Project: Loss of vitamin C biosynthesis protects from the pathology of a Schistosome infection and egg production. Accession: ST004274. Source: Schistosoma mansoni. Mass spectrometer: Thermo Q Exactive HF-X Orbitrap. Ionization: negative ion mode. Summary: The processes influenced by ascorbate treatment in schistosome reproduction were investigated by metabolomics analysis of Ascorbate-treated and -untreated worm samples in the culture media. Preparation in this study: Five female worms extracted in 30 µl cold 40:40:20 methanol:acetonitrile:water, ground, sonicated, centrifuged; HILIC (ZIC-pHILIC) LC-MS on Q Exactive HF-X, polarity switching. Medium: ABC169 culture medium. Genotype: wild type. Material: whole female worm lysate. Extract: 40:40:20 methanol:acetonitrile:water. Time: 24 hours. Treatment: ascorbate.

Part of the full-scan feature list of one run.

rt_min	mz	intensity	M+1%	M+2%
1.11	269.249	2.3e7	16	-
1.11	239.060	1.7e7	8	-
1.11	325.311	1.3e7	22	-
1.11	282.252	1.3e7	-	-
1.11	305.249	8.5e6	-	-
1.11	283.274	7.6e6	-	-
1.11	240.205	6.5e6	-	-
1.11	323.296	6.1e6	23	-
1.11	283.174	5.4e6	-	-
1.11	299.149	4.4e6	-	-
1.11	249.153	3.5e6	-	-
1.11	332.174	3.2e6	-	-
1.11	256.158	3.2e6	-	-
1.11	337.185	3.0e6	-	-
1.11	473.282	3.0e6	-	-
1.11	365.343	2.9e6	-	-
1.11	341.270	2.7e6	-	-
1.11	445.200	2.6e6	-	-
1.11	295.264	2.4e6	-	-
1.11	240.133	2.3e6	-	-
1.13	255.233	3.6e9	17	1
1.13	241.217	7.6e7	16	-
1.13	297.244	2.4e7	25	-
1.13	285.271	1.8e7	-	-
1.13	511.473	1.7e7	35	-
1.13	253.218	1.4e7	16	29
1.13	283.255	1.1e7	8	-
1.13	225.186	9.3e6	15	-
1.13	283.177	8.7e6	21	-
1.13	283.257	8.3e6	11	-
1.13	539.504	8.2e6	41	-
1.13	367.286	5.7e6	-	-
1.13	283.350	4.9e6	-	-
1.13	236.097	4.8e6	-	-
1.13	465.304	3.6e6	47	-
1.13	351.221	3.4e6	-	-
1.13	417.211	2.8e6	-	-
1.13	224.028	2.8e6	-	-
1.13	313.275	2.7e6	-	-
1.15	213.186	3.8e7	16	-
1.15	223.028	1.5e7	-	-
1.15	167.144	1.4e7	11	-
1.15	154.064	8.5e6	-	-
1.15	447.134	7.5e6	33	-
1.15	339.254	7.0e6	23	-
1.15	722.513	6.4e6	40	-
1.15	220.147	5.1e6	-	-
1.15	256.229	5.0e6	-	-
1.15	295.228	4.8e6	-	-
1.15	225.426	4.1e6	-	-
1.15	311.223	3.7e6	-	-
1.15	301.217	3.4e6	-	-
1.15	766.539	3.0e6	45	-
1.15	315.254	2.8e6	-	-
1.15	317.251	2.7e6	-	-
1.15	748.528	2.6e6	-	-
1.16	227.202	1.3e8	13	-
1.16	211.134	1.1e8	13	-
1.16	197.155	5.3e7	11	-
1.16	269.212	3.8e7	19	-
1.16	221.155	2.1e7	12	-
1.16	195.139	1.8e7	13	-
1.16	239.129	1.7e7	-	-
1.16	236.106	1.7e7	12	-
1.16	299.259	1.5e7	27	-
1.16	233.155	1.2e7	14	-
1.16	207.139	7.2e6	-	-
1.16	229.181	4.7e6	-	-
1.16	255.245	4.6e6	-	-
1.16	319.228	4.2e6	-	-
1.16	255.261	4.0e6	-	-
1.16	137.940	3.5e6	-	-
1.16	283.228	3.4e6	-	-
1.16	255.250	3.2e6	-	-
1.16	139.040	2.6e6	-	-
1.18	199.170	1.6e8	11	-
1.18	293.176	3.6e7	18	-
1.18	255.311	1.4e7	-	-
1.18	255.197	1.4e7	11	-
1.18	269.139	8.1e6	-	-
1.18	241.181	6.9e6	16	-
1.18	223.134	4.2e6	-	-
1.18	313.239	3.5e6	-	-
1.18	286.130	3.5e6	-	-
1.18	299.202	2.8e6	-	-
1.18	243.197	2.8e6	-	-
1.18	297.148	2.5e6	-	-
1.18	253.181	2.5e6	-	-
1.18	325.191	2.4e6	-	-
1.20	165.041	1.7e7	-	-
1.20	183.139	1.5e7	12	-
1.20	225.150	7.7e6	-	-
1.20	283.192	5.2e6	27	-
1.20	149.009	2.9e6	-	-
1.22	185.155	4.8e7	12	-
1.22	271.228	3.0e7	17	-
1.22	885.551	1.1e7	49	-
1.22	257.212	4.5e6	-	-
1.22	197.118	3.5e6	-	-
1.24	171.139	1.0e8	9	-
